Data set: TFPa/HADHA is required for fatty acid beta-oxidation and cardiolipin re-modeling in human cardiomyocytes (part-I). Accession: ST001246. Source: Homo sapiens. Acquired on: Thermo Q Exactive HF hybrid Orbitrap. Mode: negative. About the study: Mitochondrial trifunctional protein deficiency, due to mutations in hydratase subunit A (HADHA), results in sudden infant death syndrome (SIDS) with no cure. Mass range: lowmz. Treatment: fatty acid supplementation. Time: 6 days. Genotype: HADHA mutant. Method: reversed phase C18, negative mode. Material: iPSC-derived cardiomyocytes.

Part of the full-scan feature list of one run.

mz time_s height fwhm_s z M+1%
113.0596 740 3.7e5 28 - -
241.1079 740 3.3e5 37 - -
507.3751 740 3.1e5 26 - -
1061.9430 740 3.1e5 2 1 76
130.9910 740 2.8e5 7 - -
113.9969 740 2.6e5 2 - -
282.2521 740 2.3e5 23 - -
361.1870 740 1.9e5 12 - -
114.1085 740 1.9e5 2 - -
359.1712 740 1.8e5 10 - -
157.9697 740 1.6e5 9 - -
435.2236 740 1.5e5 6 - -
319.1764 740 1.5e5 3 - -
196.9651 740 1.4e5 2 - -
375.1660 740 1.4e5 3 - -
173.0447 740 1.4e5 8 - -
1082.1586 740 1.3e5 3 1 107
231.1237 740 1.2e5 2 - -
155.0704 741 5.4e5 42 - -
290.9689 741 4.5e5 29 - -
171.1018 741 3.0e5 39 - -
305.1606 741 2.8e5 28 - -
321.1555 741 2.7e5 37 - -
379.1976 741 2.4e5 21 - -
115.0752 741 2.4e5 38 - -
129.0546 741 2.4e5 32 - -
297.1530 741 2.1e5 29 - -
389.2911 741 2.1e5 21 - -
212.0556 741 2.0e5 7 - -
407.1918 741 1.9e5 28 - -
395.1923 741 1.8e5 10 - -
419.2289 741 1.7e5 21 - -
213.1856 741 1.6e5 7 - -
236.0961 741 1.5e5 2 - -
363.2576 741 1.5e5 7 - -
1096.1735 741 1.5e5 2 1 109
185.9105 741 1.5e5 5 - -
431.2286 741 1.3e5 6 - -
335.1714 741 1.3e5 3 - -
311.1688 741 8.2e5 40 1 17
239.0956 741 6.4e5 33 - -
269.2487 741 5.2e5 43 - -
339.2001 741 4.6e5 41 1 26
333.1556 741 3.6e5 38 - -
265.1480 741 2.3e5 14 - -
347.1712 741 2.3e5 21 - -
326.1876 741 2.0e5 22 - -
289.1294 741 1.8e5 9 - -
331.1397 741 1.7e5 6 - -
299.2017 741 1.6e5 3 - -
211.0971 741 1.5e5 5 - -
136.8906 741 1.4e5 2 - -
137.0597 741 1.4e5 18 - -
329.1614 741 1.4e5 5 - -
387.2027 741 1.3e5 2 - -
335.0514 741 1.3e5 4 - -
195.1020 742 1.4e5 9 - -
171.0655 742 1.2e5 5 - -
212.0590 742 3.1e5 14 - -
343.1762 743 1.3e5 7 - -
212.9264 743 1.9e5 4 - -
211.2272 743 1.8e5 4 - -
158.9853 744 2.6e5 28 - -
315.1452 744 1.6e5 12 - -
437.2395 744 1.2e5 8 - -
345.1556 744 1.7e5 32 - -
261.1342 744 1.5e5 3 - -
433.2079 744 1.5e5 8 - -
383.1746 744 1.5e5 4 - -
301.1658 744 1.4e5 3 - -
299.2018 744 1.4e5 2 - -
243.1236 745 2.2e5 28 - -
367.3582 745 1.4e5 2 - -
213.9633 745 1.6e5 18 - -
217.1076 745 1.6e5 10 - -
215.8977 746 1.3e5 14 - -
169.0862 746 1.3e5 12 - -
473.2182 746 1.2e5 6 - -
227.0922 747 2.8e5 25 - -
201.0763 747 1.7e5 5 - -
135.0348 747 1.5e5 3 - -
317.1606 748 3.1e5 41 - -
303.1450 748 2.1e5 30 - -
115.0389 748 1.6e5 19 - -
299.1499 748 1.6e5 9 - -
231.0871 748 1.2e5 2 - -
201.1128 748 1.2e5 6 - -
111.0439 748 1.2e5 5 - -
150.0009 748 5.3e5 42 - -
123.0109 748 2.0e5 23 - -
331.1764 748 1.8e5 12 - -
274.1814 748 1.8e5 7 - -
375.2027 748 1.5e5 5 - -
619.4620 748 1.3e5 3 - -
339.2329 749 4.5e5 27 - -
212.1344 749 4.0e5 3 - -
113.0596 749 3.5e5 14 - -
311.2956 749 2.8e5 19 - -
185.0812 749 2.7e5 30 - -
409.2911 749 2.7e5 17 - -
